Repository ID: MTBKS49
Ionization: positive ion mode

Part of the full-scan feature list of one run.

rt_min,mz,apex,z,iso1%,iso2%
16.33,654.284,2.1e2,-,-,-
16.33,685.290,2.0e2,1,35,-
16.34,621.280,7.5e2,-,-,-
16.34,671.278,4.7e2,1,57,-
16.34,637.276,3.6e2,-,-,-
16.35,608.009,8.3e3,-,-,-
16.37,585.452,2.2e3,1,43,12
16.37,335.261,1.8e2,1,25,-
16.38,931.545,5.9e2,1,57,19
16.38,947.521,1.8e2,1,53,23
16.38,567.444,1.8e2,1,44,-
16.38,335.258,1.5e2,-,-,-
16.38,307.227,1.4e2,1,30,13
16.39,926.591,1.0e3,1,54,18
16.46,149.932,3.0e2,-,-,-
16.52,147.932,3.2e2,1,4,-
16.58,345.246,3.3e2,1,21,9
16.65,750.519,1.4e2,1,50,-
16.67,391.281,1.4e3,1,32,-
16.67,149.024,2.9e2,1,12,-
16.68,279.158,1.3e2,-,-,-
16.70,371.314,6.7e2,1,29,5
16.89,738.519,2.0e2,1,39,-
16.93,698.450,1.4e2,-,-,-
16.94,764.535,2.3e3,1,46,-
16.94,769.492,4.8e2,1,47,15
16.94,785.468,2.6e2,-,-,-
16.95,853.407,4.4e2,1,42,92
16.95,792.567,3.9e2,1,54,17
16.95,541.391,1.3e2,-,-,-
16.95,585.447,5.4e3,1,48,-
16.95,335.256,6.1e2,-,-,-
16.95,567.443,5.9e2,1,42,11
16.95,307.225,5.4e2,-,-,-
16.95,790.550,3.3e2,-,-,-
16.98,791.553,1.7e2,-,-,-
16.99,336.260,1.6e2,-,-,-
17.01,788.535,1.9e2,1,56,-
17.01,854.409,1.5e2,-,-,-
17.01,338.335,1.9e3,-,-,-
